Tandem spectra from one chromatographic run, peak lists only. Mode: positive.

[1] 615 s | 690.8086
329.1555 ... 10000
123.0406 ... 6709
137.0566 ... 6313
197.0780 ... 5352
181.0827 ... 4939
385.1812 ... 4580
387.1941 ... 4473
255.1181 ... 4426
687.5822 ... 4333
195.0959 ... 4285
175.1322 ... 4270
193.0826 ... 4255
209.0759 ... 4114
679.4526 ... 3555
447.2893 ... 3540
405.2430 ... 3315
533.3389 ... 3284
687.5439 ... 3052
446.2800 ... 2942
183.0616 ... 2881
211.0918 ... 2881
117.0902 ... 2827
313.1599 ... 2756
271.1115 ... 2703
505.3315 ... 2703
687.4525 ... 2646
311.1429 ... 2578
179.0659 ... 2561
475.3032 ... 2554
237.1078 ... 2422
383.2020 ... 2399
687.1195 ... 2391
269.1346 ... 2375
389.2462 ... 2375
365.1945 ... 2368
504.8213 ... 2361

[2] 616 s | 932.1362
932.1346 ... 10000
505.3267 ... 340
737.4907 ... 307
621.4182 ... 278
563.3730 ... 271
679.4572 ... 267
795.5338 ... 258
175.1306 ... 244
123.0403 ... 208
389.2473 ... 180
447.2842 ... 174
877.9006 ... 172
930.6279 ... 171
186.1201 ... 166
181.0829 ... 163
99.0791 ... 162
853.5811 ... 154
197.0762 ... 154
738.4988 ... 149
796.5406 ... 140
117.0905 ... 133
137.0558 ... 121
157.1197 ... 119
385.1771 ... 109
177.1160 ... 107
911.6203 ... 107
211.0909 ... 106
854.5817 ... 105
267.1203 ... 102
680.4523 ... 101
239.0882 ... 94
403.1939 ... 94
929.6499 ... 94
195.0973 ... 85
255.1219 ... 81
87.0442 ... 79

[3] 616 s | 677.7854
677.7842 ... 10000
123.0407 ... 469
181.0827 ... 412
197.0773 ... 329
329.1538 ... 302
675.4328 ... 282
137.0566 ... 267
211.0912 ... 236
447.2860 ... 231
674.9334 ... 224
369.1857 ... 218
209.0773 ... 215
419.2607 ... 214
237.1070 ... 210
453.2884 ... 202
255.1188 ... 186
389.2463 ... 184
675.1837 ... 183
482.3085 ... 181
99.0803 ... 179
313.1568 ... 179
117.0903 ... 178
424.2686 ... 177
621.4101 ... 174
195.0982 ... 170
395.2482 ... 166
193.0812 ... 165
361.2190 ... 164
271.1122 ... 152
675.6917 ... 149
675.3532 ... 148
467.3079 ... 147
496.3282 ... 144
675.4943 ... 142
385.1796 ... 141
525.3472 ... 141

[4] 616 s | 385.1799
255.1189 ... 10000
123.0407 ... 6372
183.0607 ... 5000
181.0819 ... 4268
237.1078 ... 3408
195.0962 ... 2257
137.0559 ... 1919
125.0194 ... 1818
165.0503 ... 1801
197.0772 ... 1715
121.0611 ... 1558
193.0822 ... 1433
383.1986 ... 1433
179.1026 ... 1224
239.0867 ... 1185
253.1443 ... 1168
253.1044 ... 1151
179.0682 ... 1123
251.1203 ... 1123
295.1490 ... 1123
223.0902 ... 1089
225.0702 ... 1083
383.1741 ... 1050
139.0712 ... 1038
385.1798 ... 1022
209.0782 ... 970
138.0665 ... 954
155.0669 ... 829
153.0527 ... 824
123.0773 ... 818
235.1290 ... 773
97.0637 ... 762
137.0998 ... 734
169.0833 ... 700
163.0728 ... 694
255.1527 ... 677

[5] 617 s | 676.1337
123.0415 ... 10000
329.1556 ... 9395
255.1189 ... 7622
197.0773 ... 5933
673.5663 ... 5474
181.0826 ... 5234
209.0769 ... 5044
211.0921 ... 4641
137.0555 ... 3752
311.1449 ... 3462
424.2663 ... 3303
271.1138 ... 3252
505.3315 ... 3179
447.2887 ... 3110
341.1539 ... 2996
237.1087 ... 2971
193.0815 ... 2861
267.1179 ... 2820
433.2791 ... 2788
269.1304 ... 2712
431.2766 ... 2712
563.3685 ... 2646
385.1801 ... 2605
453.2868 ... 2595
674.5003 ... 2595
369.1812 ... 2537
117.0910 ... 2529
195.0984 ... 2529
621.4190 ... 2438
467.3031 ... 2429
283.1144 ... 2412
337.2050 ... 2279
313.1572 ... 2246
183.0592 ... 2180
175.1333 ... 2146

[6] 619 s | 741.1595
741.1568 ... 10000
123.0408 ... 377
117.0902 ... 316
195.0967 ... 224
197.0773 ... 216
181.0823 ... 211
175.1299 ... 196
253.1025 ... 187
237.1072 ... 184
255.1187 ... 179
137.0559 ... 173
133.0844 ... 169
461.2850 ... 168
99.0797 ... 159
385.1813 ... 148
311.1444 ... 147
739.3628 ... 145
211.0911 ... 144
679.4470 ... 139
381.1796 ... 139
209.0769 ... 136
438.2864 ... 135
329.1559 ... 135
453.2846 ... 131
563.3723 ... 131
115.0742 ... 130
267.1197 ... 123
431.2738 ... 122
737.4884 ... 122
123.0785 ... 121
89.0595 ... 120
447.2793 ... 119
233.1737 ... 118
223.0935 ... 118
665.4421 ... 113
389.2569 ... 111

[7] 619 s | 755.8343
755.8320 ... 10000
197.0779 ... 299
137.0567 ... 285
123.0415 ... 281
133.0865 ... 269
117.0915 ... 234
255.1201 ... 222
237.1070 ... 216
209.0790 ... 194
175.1320 ... 188
99.0796 ... 185
193.0813 ... 184
621.4045 ... 179
409.2631 ... 175
267.1196 ... 173
181.0811 ... 171
438.2863 ... 169
211.0910 ... 166
505.3333 ... 163
425.2588 ... 157
461.2856 ... 153
512.3196 ... 152
447.2864 ... 143
195.0974 ... 140
89.0591 ... 136
177.1116 ... 133
179.0652 ... 132
351.1789 ... 131
679.4557 ... 126
221.1098 ... 126
329.1554 ... 126
387.1960 ... 123
467.3042 ... 123
570.3607 ... 122
563.3738 ... 122
223.0902 ... 120

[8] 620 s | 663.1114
663.1096 ... 10000
123.0407 ... 562
197.0770 ... 360
329.1554 ... 295
345.1504 ... 295
195.0980 ... 279
209.0766 ... 274
447.2897 ... 269
137.0565 ... 243
505.3300 ... 234
255.1193 ... 229
193.0823 ... 213
211.0917 ... 210
389.2464 ... 209
549.3528 ... 196
563.3740 ... 193
181.0798 ... 191
661.3419 ... 179
491.3198 ... 178
438.2805 ... 175
343.1691 ... 175
409.2678 ... 175
295.1466 ... 173
460.2961 ... 172
621.4118 ... 169
661.5234 ... 168
179.0691 ... 167
375.2298 ... 162
237.1085 ... 157
341.1551 ... 154
271.1156 ... 154
183.0618 ... 151
373.2396 ... 151
489.3143 ... 150
433.2725 ... 146
431.2764 ... 143

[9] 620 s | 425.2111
123.0409 ... 10000
181.0836 ... 5093
237.1088 ... 4871
137.0559 ... 4680
193.0841 ... 4602
425.2105 ... 3926
177.0899 ... 3328
209.0772 ... 3167
183.0623 ... 3145
179.1026 ... 3103
223.0918 ... 3088
423.2272 ... 3032
235.1292 ... 2942
295.1499 ... 2927
179.0662 ... 2744
195.0991 ... 2646
293.1320 ... 2576
277.1400 ... 2542
197.0786 ... 2097
121.0647 ... 2076
165.0516 ... 2062
267.1203 ... 2048
249.1108 ... 2041
365.1935 ... 1858
309.1635 ... 1738
207.0960 ... 1639
265.1027 ... 1639
253.1405 ... 1604
255.1194 ... 1562
363.1768 ... 1548
291.1561 ... 1527
205.0831 ... 1471
191.1027 ... 1422
221.1178 ... 1379
109.0995 ... 1295
123.0788 ... 1238

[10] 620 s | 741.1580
741.1573 ... 10000
123.0404 ... 262
117.0898 ... 203
519.3288 ... 197
329.1546 ... 196
115.0746 ... 194
133.0848 ... 188
137.0574 ... 186
197.0776 ... 183
389.2496 ... 181
209.0777 ... 178
193.0816 ... 178
237.1076 ... 172
679.4511 ... 170
461.2851 ... 161
563.3709 ... 156
577.3715 ... 155
739.4754 ... 155
385.1794 ... 153
505.3300 ... 153
432.2666 ... 152
403.2464 ... 151
739.3588 ... 144
447.2886 ... 144
255.1191 ... 138
99.0807 ... 138
151.0845 ... 134
195.0965 ... 131
737.4986 ... 129
267.1190 ... 128
175.1319 ... 126
493.2929 ... 125
460.2939 ... 124
490.3095 ... 123
181.0821 ... 118
233.1723 ... 115

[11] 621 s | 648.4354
648.4338 ... 10000
329.1543 ... 567
123.0409 ... 556
447.2912 ... 403
255.1173 ... 396
389.2494 ... 348
181.0835 ... 330
197.0777 ... 318
137.0556 ... 296
505.3292 ... 286
621.4061 ... 286
438.2870 ... 280
563.3699 ... 271
341.1532 ... 244
209.0758 ... 218
409.2638 ... 213
237.1073 ... 195
175.1315 ... 191
371.2379 ... 186
496.3292 ... 184
409.7652 ... 178
467.3042 ... 176
525.3432 ... 175
117.0899 ... 172
645.5276 ... 170
183.0605 ... 160
211.0925 ... 159
195.0989 ... 157
295.1487 ... 157
157.1012 ... 153
179.0674 ... 144
253.1020 ... 135
323.1427 ... 132
193.0812 ... 129
351.2138 ... 128
271.1118 ... 127

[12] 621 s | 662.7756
662.7756 ... 10000
123.0407 ... 575
329.1556 ... 544
197.0771 ... 469
255.1205 ... 427
209.0763 ... 356
137.0570 ... 299
193.0816 ... 276
431.2775 ... 274
433.2728 ... 261
341.1542 ... 222
181.0832 ... 221
409.2645 ... 219
467.3067 ... 214
211.0898 ... 213
195.0984 ... 203
325.1564 ... 200
460.3015 ... 200
621.4145 ... 197
389.2448 ... 193
295.1483 ... 190
117.0888 ... 182
447.2877 ... 179
659.5439 ... 177
267.1176 ... 170
375.2358 ... 165
237.1048 ... 160
489.3118 ... 160
269.1342 ... 158
345.1479 ... 158
491.3184 ... 158
438.2852 ... 151
403.1915 ... 150
97.0648 ... 149
607.3877 ... 145
271.1143 ... 144

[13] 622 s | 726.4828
726.4815 ... 10000
123.0415 ... 272
237.1074 ... 219
195.0968 ... 211
117.0901 ... 196
329.1512 ... 191
467.3006 ... 185
137.0565 ... 183
389.2477 ... 174
255.1169 ... 168
679.4556 ... 165
181.0857 ... 162
197.0767 ... 161
505.3285 ... 160
468.2957 ... 150
209.0788 ... 146
221.1140 ... 145
410.2517 ... 139
533.3425 ... 135
381.2313 ... 134
621.4080 ... 133
438.2822 ... 133
175.1310 ... 128
333.1919 ... 128
251.1233 ... 126
267.1175 ... 126
369.1822 ... 125
425.2152 ... 123
193.0820 ... 121
497.3124 ... 121
307.1501 ... 120
253.1013 ... 119
447.2847 ... 119
723.3660 ... 119
341.1545 ... 116
409.2541 ... 116

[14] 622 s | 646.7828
329.1526 ... 10000
505.3320 ... 8125
137.0553 ... 6865
621.4122 ... 6812
123.0414 ... 6489
438.2830 ... 6367
563.3710 ... 6255
181.0810 ... 6123
447.2900 ... 6123
197.0770 ... 5664
389.2469 ... 5610
409.2676 ... 5264
255.1171 ... 4895
467.3042 ... 4705
496.3244 ... 4570
209.0753 ... 4509
467.8035 ... 4480
313.1951 ... 4358
643.5190 ... 4268
117.0904 ... 4116
496.8270 ... 3972
438.7867 ... 3838
195.0970 ... 3828
371.2391 ... 3762
380.2387 ... 3672
175.1314 ... 3618
644.5237 ... 3564
525.3463 ... 3503
448.2940 ... 3345
341.1550 ... 3254
183.0610 ... 3149
193.0822 ... 3113
211.0907 ... 3113
237.1076 ... 3044
554.3619 ... 3030

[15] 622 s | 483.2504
123.0408 ... 10000
181.0819 ... 5884
137.0563 ... 4426
237.1076 ... 3923
223.0923 ... 3657
209.0764 ... 3496
177.0865 ... 3394
351.1730 ... 3311
295.1477 ... 3252
235.1287 ... 3186
197.0758 ... 3142
221.1133 ... 3079
483.2506 ... 2891
179.0655 ... 2844
293.1343 ... 2561
255.1179 ... 2554
481.2675 ... 2529
195.0980 ... 2478
481.2407 ... 2478
183.0619 ... 2252
179.1031 ... 2194
253.1012 ... 2072
193.0836 ... 2032
291.1559 ... 2019
163.0724 ... 1993
123.0792 ... 1936
139.0747 ... 1891
121.0617 ... 1871
194.0867 ... 1774
249.1071 ... 1761
251.0908 ... 1742
253.1429 ... 1671
223.1310 ... 1658
267.1179 ... 1626
277.1394 ... 1587
165.0872 ... 1581

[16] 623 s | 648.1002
648.1000 ... 10000
447.2899 ... 379
505.3305 ... 348
329.1570 ... 332
409.2629 ... 327
389.2475 ... 324
621.4112 ... 313
123.0417 ... 307
467.3066 ... 295
380.2432 ... 250
438.2840 ... 230
563.3738 ... 227
117.0903 ... 213
496.3267 ... 198
255.1190 ... 167
197.0783 ... 165
137.0574 ... 165
181.0831 ... 159
175.1335 ... 150
209.0770 ... 148
409.7629 ... 142
467.8079 ... 139
313.1972 ... 138
645.5208 ... 137
525.3445 ... 136
438.7854 ... 120
331.2048 ... 118
496.8277 ... 115
195.0978 ... 111
186.1213 ... 109
193.0816 ... 106
429.2796 ... 106
115.0768 ... 103
380.7424 ... 103
233.1734 ... 102
371.2383 ... 100

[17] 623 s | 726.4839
726.4825 ... 10000
123.0398 ... 309
255.1183 ... 213
447.2868 ... 210
197.0751 ... 207
468.2962 ... 202
175.1313 ... 189
181.0822 ... 182
410.2538 ... 176
439.2727 ... 172
563.3665 ... 160
685.4301 ... 157
177.1125 ... 154
679.4580 ... 152
209.0776 ... 150
195.0973 ... 149
133.0860 ... 146
137.0575 ... 140
237.1080 ... 139
526.3340 ... 139
505.3282 ... 138
329.1570 ... 135
117.0891 ... 132
253.1027 ... 129
193.0831 ... 128
221.1135 ... 128
381.2287 ... 122
723.3566 ... 120
323.1422 ... 119
621.4134 ... 117
211.0935 ... 114
623.3939 ... 112
409.2654 ... 112
293.1735 ... 111
369.1803 ... 109

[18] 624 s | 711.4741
711.4731 ... 10000
123.0411 ... 275
117.0910 ... 248
679.4517 ... 243
195.0966 ... 206
197.0771 ... 200
255.1167 ... 190
329.1554 ... 187
223.0935 ... 184
251.1211 ... 175
388.2401 ... 173
137.0565 ... 167
211.0939 ... 163
447.2870 ... 160
341.1526 ... 157
181.0822 ... 157
563.3691 ... 155
233.1728 ... 154
475.2996 ... 151
505.3275 ... 148
380.2454 ... 147
389.2504 ... 147
446.2795 ... 145
709.3235 ... 141
235.1259 ... 140
409.2619 ... 139
385.1816 ... 138
295.1500 ... 138
271.1141 ... 135
237.1082 ... 134
467.3009 ... 133
369.1878 ... 132
99.0804 ... 125
209.0777 ... 122
175.1321 ... 122

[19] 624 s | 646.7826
123.0412 ... 10000
447.2902 ... 8857
505.3307 ... 7275
329.1545 ... 7261
389.2484 ... 6821
621.4138 ... 6821
563.3706 ... 6455
255.1188 ... 5918
380.2423 ... 5825
409.2634 ... 5420
438.2813 ... 4705
467.3052 ... 4163
496.3233 ... 4153
175.1316 ... 4026
117.0905 ... 3782
181.0828 ... 3726
233.1738 ... 3708
137.0569 ... 3704
643.5621 ... 3394
197.0767 ... 3245
351.2195 ... 3162
195.0970 ... 3157
209.0784 ... 3135
643.5189 ... 2971
211.0928 ... 2871
341.1564 ... 2798
371.2364 ... 2781
235.1280 ... 2666
438.7834 ... 2634
313.1605 ... 2581
251.1238 ... 2512
564.3679 ... 2434
448.2915 ... 2418
467.8049 ... 2382
237.1070 ... 2350

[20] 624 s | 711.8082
711.8072 ... 10000
123.0410 ... 399
117.0900 ... 259
175.1312 ... 212
209.0761 ... 206
137.0560 ... 202
389.2461 ... 182
505.3288 ... 178
197.0781 ... 177
223.0920 ... 176
417.2586 ... 174
621.4086 ... 173
453.2883 ... 171
181.0815 ... 170
329.1539 ... 167
447.2923 ... 164
255.1186 ... 156
563.3720 ... 141
475.2983 ... 138
562.3657 ... 136
409.2597 ... 132
679.4570 ... 131
251.1222 ... 128
446.2800 ... 124
521.3195 ... 123
157.1042 ... 123
157.1201 ... 117
482.3119 ... 117
504.3267 ... 116
405.2467 ... 114
211.0908 ... 114
195.0994 ... 114
177.0884 ... 112
295.1480 ... 111
267.1182 ... 111
695.4526 ... 111

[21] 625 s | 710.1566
123.0418 ... 10000
197.0760 ... 9604
475.2955 ... 8438
117.0902 ... 7969
447.2865 ... 7930
237.1071 ... 7817
417.2610 ... 7778
389.2435 ... 7397
329.1551 ... 6953
563.3640 ... 6699
621.4110 ... 6587
195.0993 ... 6309
505.3268 ... 6094
255.1198 ... 5928
175.1319 ... 5874
446.2803 ... 5801
211.0922 ... 5737
463.2798 ... 5737
209.0778 ... 5713
137.0570 ... 5649
695.4473 ... 5483
679.4519 ... 5430
504.3171 ... 5215
438.2872 ... 5205
409.2629 ... 5176
533.3383 ... 5112
347.2051 ... 5015
181.0824 ... 4746
405.2375 ... 4734
385.1814 ... 4683
467.3031 ... 4683
403.1882 ... 4658
343.1683 ... 4556
521.3259 ... 4531
233.1729 ... 4504
295.1494 ... 4441

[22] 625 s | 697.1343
697.1319 ... 10000
123.0408 ... 435
255.1171 ... 310
197.0767 ... 285
137.0573 ... 260
193.0817 ... 260
237.1064 ... 251
209.0758 ... 235
195.0970 ... 235
271.1129 ... 223
223.0922 ... 222
389.2492 ... 214
175.1314 ... 210
695.3353 ... 201
99.0800 ... 198
183.0593 ... 185
419.2555 ... 184
563.3715 ... 175
323.1432 ... 170
329.1529 ... 170
181.0819 ... 167
438.2809 ... 166
157.1210 ... 160
253.1052 ... 160
117.0898 ... 158
251.1237 ... 158
295.1490 ... 158
385.1771 ... 151
309.1667 ... 151
409.2617 ... 148
121.0611 ... 146
453.2874 ... 146
211.0894 ... 137
267.1180 ... 137

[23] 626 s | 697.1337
697.1313 ... 10000
123.0413 ... 323
197.0761 ... 295
137.0567 ... 281
329.1529 ... 277
447.2900 ... 239
209.0783 ... 235
181.0817 ... 217
175.1311 ... 208
237.1074 ... 206
424.2673 ... 205
467.3054 ... 188
381.1860 ... 178
323.1427 ... 176
193.0815 ... 171
419.2585 ... 169
295.1490 ... 168
251.1233 ... 167
361.2173 ... 160
482.3098 ... 152
255.1189 ... 148
117.0912 ... 147
183.0602 ... 147
695.3371 ... 143
157.1212 ... 142
438.2815 ... 141
679.4498 ... 135
233.1739 ... 135
87.0431 ... 135
235.1300 ... 133
621.4116 ... 132
211.0919 ... 131
351.1736 ... 125
367.1714 ... 123

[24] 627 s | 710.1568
123.0411 ... 10000
329.1538 ... 8086
137.0559 ... 6743
255.1166 ... 6650
403.1929 ... 6128
211.0929 ... 6001
117.0892 ... 5913
447.2892 ... 5469
195.0965 ... 5435
409.2601 ... 5332
223.0937 ... 5229
695.4586 ... 5215
475.8011 ... 5161
181.0844 ... 5103
380.2433 ... 4978
197.0769 ... 4910
233.1723 ... 4875
295.1475 ... 4875
209.0787 ... 4739
193.0832 ... 4646
271.1138 ... 4578
175.1321 ... 4543
504.3213 ... 4385
563.3765 ... 4351
389.2523 ... 4329
463.2824 ... 4304
505.3307 ... 4282
446.2830 ... 4133
446.7809 ... 4111
438.2821 ... 4089
707.4557 ... 3894
179.0667 ... 3838
313.1576 ... 3679
706.4583 ... 3645
707.1354 ... 3611
679.4580 ... 3577

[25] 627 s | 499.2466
123.0411 ... 10000
181.0821 ... 8823
237.1069 ... 6079
255.1165 ... 4929
197.0767 ... 4666
195.0976 ... 4539
193.0830 ... 3992
295.1479 ... 3833
235.1272 ... 3569
223.0922 ... 3325
497.2628 ... 3298
251.1235 ... 3254
209.0770 ... 3120
137.0560 ... 3101
221.1127 ... 2927
121.0623 ... 2742
311.1430 ... 2639
179.0675 ... 2561
179.1025 ... 2407
177.0884 ... 2317
293.1336 ... 2311
253.1039 ... 2214
207.0971 ... 1990
123.0786 ... 1984
183.0616 ... 1945
237.1429 ... 1907
369.1861 ... 1740
267.1213 ... 1733
309.1638 ... 1714
211.0937 ... 1688
269.1344 ... 1656
253.1399 ... 1605
191.0666 ... 1450
277.1385 ... 1438
163.0711 ... 1361
164.0794 ... 1361

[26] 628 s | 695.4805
123.0401 ... 10000
329.1557 ... 8921
395.2477 ... 8491
209.0778 ... 8447
424.2686 ... 8047
117.0912 ... 7915
197.0759 ... 7720
175.1307 ... 7368
438.2859 ... 7295
447.2885 ... 7217
389.2523 ... 6938
237.1081 ... 6865
621.4164 ... 6821
223.0922 ... 6523
369.1870 ... 6377
255.1224 ... 6006
511.3294 ... 6006
380.2435 ... 5918
419.2556 ... 5679
195.0998 ... 5518
137.0556 ... 5298
181.0820 ... 5254
563.3687 ... 5205
211.0926 ... 5190
482.3089 ... 5088
193.0825 ... 5000
251.1237 ... 4866
179.1021 ... 4836
221.1116 ... 4836
692.4594 ... 4719
99.0810 ... 4631
361.2199 ... 4333
233.1711 ... 4304

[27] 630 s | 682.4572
682.4575 ... 10000
123.0406 ... 657
678.9380 ... 425
137.0576 ... 411
680.9536 ... 357
195.0981 ... 345
679.4444 ... 344
197.0789 ... 341
329.1534 ... 332
211.0914 ... 318
505.3269 ... 307
209.0768 ... 285
255.1175 ... 281
402.2580 ... 280
267.1176 ... 266
680.7026 ... 265
193.0813 ... 263
447.2858 ... 243
389.2503 ... 241
621.4138 ... 237
680.4495 ... 222
399.1990 ... 211
491.3151 ... 210
409.2637 ... 208
237.1088 ... 204
175.1317 ... 200
341.1555 ... 200
271.1138 ... 200
181.0814 ... 198
251.1250 ... 196
221.1141 ... 192
117.0910 ... 188
179.0679 ... 188
323.1447 ... 187
367.1699 ... 182

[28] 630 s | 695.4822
197.0766 ... 10000
123.0412 ... 8975
181.0816 ... 7783
209.0769 ... 7642
137.0565 ... 7505
329.1550 ... 6758
387.1933 ... 6274
211.0927 ... 5933
255.1168 ... 5718
693.3281 ... 4968
693.4601 ... 4929
419.2598 ... 4917
409.2630 ... 4829
563.3734 ... 4817
369.1848 ... 4805
237.1088 ... 4790
447.2942 ... 4678
251.1255 ... 4626
323.1459 ... 4587
505.3294 ... 4397
117.0918 ... 4348
389.2483 ... 4258
438.2845 ... 3955
175.1344 ... 3916
325.1601 ... 3853
195.0979 ... 3816
651.4165 ... 3752
271.1129 ... 3650
351.1776 ... 3625
311.1448 ... 3613
482.8097 ... 3613
621.4224 ... 3599
453.2898 ... 3574
365.1895 ... 3562
193.0834 ... 3550

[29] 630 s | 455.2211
123.0405 ... 10000
209.0774 ... 4958
267.1191 ... 3875
181.0829 ... 3870
193.0838 ... 3638
325.1587 ... 3545
453.2069 ... 3271
223.0928 ... 3208
137.0542 ... 3123
197.0771 ... 3047
255.1165 ... 2947
121.0613 ... 2871
237.1083 ... 2678
235.1292 ... 2505
295.1485 ... 2437
165.0511 ... 2330
163.0719 ... 2131
251.1208 ... 2069
194.0886 ... 1925
265.1052 ... 1895
211.0925 ... 1708
251.0896 ... 1708
195.0982 ... 1700
183.0607 ... 1602
281.1339 ... 1545
191.0675 ... 1495
253.1000 ... 1477
323.1420 ... 1395
125.0210 ... 1383
221.1161 ... 1365
124.0465 ... 1290
367.2061 ... 1171
265.1373 ... 1146
269.1357 ... 1121
138.0623 ... 1090
281.0982 ... 1028

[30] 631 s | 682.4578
682.4573 ... 10000
123.0415 ... 538
197.0765 ... 345
255.1180 ... 337
209.0779 ... 297
679.4490 ... 283
137.0570 ... 254
329.1574 ... 212
195.0986 ... 211
181.0811 ... 208
431.2784 ... 200
680.4606 ... 199
621.4197 ... 191
237.1061 ... 188
402.2560 ... 180
678.9394 ... 180
496.3235 ... 177
460.2959 ... 173
505.3286 ... 173
389.2462 ... 168
433.2784 ... 168
193.0828 ... 166
267.1193 ... 165
341.1522 ... 164
680.7088 ... 154
211.0931 ... 153
381.1823 ... 152
373.2361 ... 150
447.2893 ... 147
491.3160 ... 141
489.3189 ... 138
665.4394 ... 138
518.3389 ... 136
117.0909 ... 135
375.2357 ... 131

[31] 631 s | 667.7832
667.7827 ... 10000
181.0832 ... 443
123.0408 ... 420
447.2910 ... 414
438.2849 ... 399
255.1188 ... 381
329.1542 ... 352
621.4139 ... 343
137.0562 ... 327
409.2633 ... 303
389.2476 ... 296
295.1501 ... 278
496.3275 ... 262
223.0933 ... 255
195.0994 ... 242
117.0907 ... 241
505.3331 ... 241
197.0771 ... 228
179.0653 ... 224
409.7666 ... 223
209.0772 ... 220
341.1543 ... 208
177.0879 ... 200
438.7806 ... 196
665.3223 ... 195
467.3037 ... 191
293.1356 ... 191
311.1432 ... 185
563.3749 ... 185
165.0873 ... 184
467.8074 ... 180
380.2408 ... 180
371.2368 ... 176
211.0948 ... 175
369.1856 ... 173

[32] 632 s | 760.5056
760.5056 ... 10000
123.0408 ... 360
197.0766 ... 272
117.0894 ... 220
177.1112 ... 217
329.1550 ... 190
209.0780 ... 185
137.0569 ... 178
255.1172 ... 174
403.1875 ... 171
181.0837 ... 170
253.1015 ... 166
432.2672 ... 161
505.3317 ... 160
403.2408 ... 159
490.3082 ... 150
133.0847 ... 145
115.0753 ... 144
211.0919 ... 144
519.3321 ... 133
175.1309 ... 124
447.2881 ... 124
195.0986 ... 123
341.1556 ... 122
548.3488 ... 118
237.1078 ... 117
409.2594 ... 116
89.0592 ... 115
387.1927 ... 114
621.4166 ... 114
267.1188 ... 110
758.6152 ... 109
121.0620 ... 108
757.5965 ... 108
461.2838 ... 105
369.1874 ... 103

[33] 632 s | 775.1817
775.1802 ... 10000
123.0400 ... 333
197.0761 ... 277
137.0574 ... 234
255.1182 ... 230
415.1903 ... 226
425.2573 ... 217
387.1928 ... 213
133.0857 ... 211
267.1196 ... 209
209.0771 ... 207
773.3927 ... 201
329.1559 ... 196
117.0907 ... 189
195.0978 ... 188
157.1222 ... 187
251.1249 ... 187
454.2779 ... 175
181.0814 ... 173
438.2830 ... 173
679.4556 ... 170
467.3056 ... 169
403.1896 ... 168
385.1796 ... 162
211.0920 ... 157
483.3040 ... 152
173.0962 ... 150
737.4962 ... 148
541.3420 ... 148
773.5988 ... 142
193.0800 ... 140
175.1327 ... 139
621.4127 ... 137
357.1531 ... 133
396.2377 ... 128
179.0677 ... 127

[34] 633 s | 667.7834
667.7820 ... 10000
389.2491 ... 381
447.2892 ... 335
409.2655 ... 291
438.2847 ... 276
329.1559 ... 275
123.0412 ... 249
496.3259 ... 247
467.3033 ... 247
380.2419 ... 229
563.3759 ... 223
621.4124 ... 221
505.3309 ... 219
197.0771 ... 216
175.1326 ... 198
237.1082 ... 194
525.3487 ... 185
438.7888 ... 179
117.0911 ... 178
209.0761 ... 173
195.0981 ... 160
331.2072 ... 152
137.0563 ... 145
183.0632 ... 144
181.0818 ... 141
313.1970 ... 141
255.1187 ... 135
467.8061 ... 134
211.0938 ... 131
371.2360 ... 130
179.0669 ... 121
251.1230 ... 121
233.1722 ... 117

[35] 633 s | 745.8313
745.8305 ... 10000
123.0405 ... 298
197.0749 ... 222
329.1547 ... 207
743.6085 ... 198
117.0911 ... 188
255.1186 ... 179
410.2541 ... 179
115.0748 ... 168
181.0802 ... 159
743.3635 ... 152
177.1124 ... 141
237.1080 ... 139
137.0562 ... 139
385.1860 ... 136
403.1917 ... 135
389.2509 ... 134
175.1314 ... 133
133.0856 ... 133
89.0599 ... 126
387.1953 ... 126
447.2916 ... 124
739.4811 ... 124
737.4901 ... 123
439.2724 ... 121
497.3150 ... 121
311.1476 ... 120
443.2236 ... 119
195.0992 ... 118
87.0439 ... 114
468.2964 ... 114
381.2315 ... 113
439.7712 ... 113
371.2398 ... 108
369.1875 ... 106
253.1033 ... 106

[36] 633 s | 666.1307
409.2632 ... 10000
447.2908 ... 8931
467.3042 ... 7109
621.4149 ... 6890
389.2487 ... 6440
438.2820 ... 6099
123.0403 ... 5967
563.3723 ... 5889
329.1527 ... 5640
496.3232 ... 5474
117.0905 ... 5356
505.3275 ... 4929
351.2206 ... 4917
197.0775 ... 4719
209.0764 ... 4365
525.3475 ... 4365
380.2451 ... 4248
438.7860 ... 4241
137.0555 ... 3857
409.7641 ... 3772
181.0816 ... 3665
255.1182 ... 3599
313.1964 ... 3542
157.1014 ... 3406
175.1320 ... 3140
193.0809 ... 2910
467.8027 ... 2842
331.2063 ... 2817
211.0926 ... 2793
380.7462 ... 2781
195.0987 ... 2749
115.0744 ... 2637
237.1064 ... 2583

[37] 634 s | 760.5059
760.5059 ... 10000
123.0419 ... 307
197.0772 ... 293
255.1189 ... 215
137.0562 ... 188
447.2869 ... 186
209.0786 ... 184
117.0896 ... 184
329.1555 ... 183
461.2817 ... 176
380.2409 ... 173
432.2709 ... 171
403.1932 ... 163
505.3273 ... 156
253.1047 ... 154
133.0854 ... 152
548.3514 ... 149
387.1938 ... 141
757.6159 ... 141
438.2816 ... 135
490.3076 ... 135
467.3047 ... 134
237.1107 ... 134
181.0825 ... 133
325.1599 ... 132
351.2181 ... 131
89.0600 ... 125
467.8066 ... 121
389.2482 ... 119
177.1122 ... 117
435.2508 ... 116
211.0946 ... 115
267.1176 ... 114
157.1223 ... 113
403.2424 ... 113
563.3638 ... 112

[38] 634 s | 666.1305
447.2896 ... 10000
389.2476 ... 9775
621.4127 ... 8120
505.3329 ... 7749
117.0911 ... 7114
467.3063 ... 6704
563.3721 ... 6685
438.2860 ... 6606
409.2650 ... 6562
123.0408 ... 6494
380.2432 ... 4937
329.1560 ... 4438
496.3277 ... 4409
409.7642 ... 4397
255.1180 ... 4358
175.1320 ... 4099
197.0769 ... 3687
371.2414 ... 3318
438.7846 ... 3230
525.3421 ... 3135
209.0771 ... 3101
467.8067 ... 2981
448.2917 ... 2861
331.2102 ... 2847
137.0563 ... 2810
181.0835 ... 2805
496.8296 ... 2742
351.2186 ... 2737
554.8694 ... 2561
99.0794 ... 2478
380.7434 ... 2443
525.8488 ... 2397
564.3709 ... 2349

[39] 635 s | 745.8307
745.8303 ... 10000
123.0416 ... 332
181.0817 ... 245
743.6135 ... 210
387.1966 ... 173
133.0854 ... 166
447.2914 ... 163
137.0571 ... 152
409.2596 ... 147
197.0773 ... 141
329.1592 ... 141
237.1094 ... 135
117.0912 ... 131
385.1820 ... 130
403.1945 ... 123
195.0987 ... 121
449.2691 ... 118
381.2281 ... 114
505.3292 ... 112
679.4537 ... 112
443.2222 ... 111
439.2756 ... 106
468.3033 ... 104
743.4074 ... 103
255.1189 ... 102
563.3771 ... 102
253.1399 ... 101
251.1240 ... 98
209.0773 ... 97
175.1312 ... 96
389.2470 ... 96
177.1121 ... 96
341.1526 ... 95
526.3401 ... 94
193.0822 ... 94
253.1014 ... 94

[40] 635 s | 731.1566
731.1555 ... 10000
329.1546 ... 321
123.0410 ... 315
729.5986 ... 303
255.1212 ... 278
193.0818 ... 244
197.0781 ... 226
117.0901 ... 222
181.0819 ... 222
447.2952 ... 193
727.6182 ... 187
504.3214 ... 185
417.2584 ... 176
563.3727 ... 172
446.2826 ... 163
446.7832 ... 162
387.1957 ... 161
195.0989 ... 161
385.1817 ... 158
183.0626 ... 155
251.1239 ... 149
223.0902 ... 146
137.0575 ... 139
175.1343 ... 139
313.1564 ... 138
621.4077 ... 135
209.0773 ... 134
237.1086 ... 133
533.3421 ... 132
728.6300 ... 129
695.4525 ... 125
253.1025 ... 125
409.2592 ... 124
413.1707 ... 117
438.2907 ... 117
369.1864 ... 116

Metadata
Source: Mus musculus
Instrument: maXis
Preparation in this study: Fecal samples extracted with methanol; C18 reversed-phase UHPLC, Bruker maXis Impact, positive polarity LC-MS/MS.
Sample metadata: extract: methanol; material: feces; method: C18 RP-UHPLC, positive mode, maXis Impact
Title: SEED Mouse Fecal
Keywords: mouse, fecal, SEED
Repository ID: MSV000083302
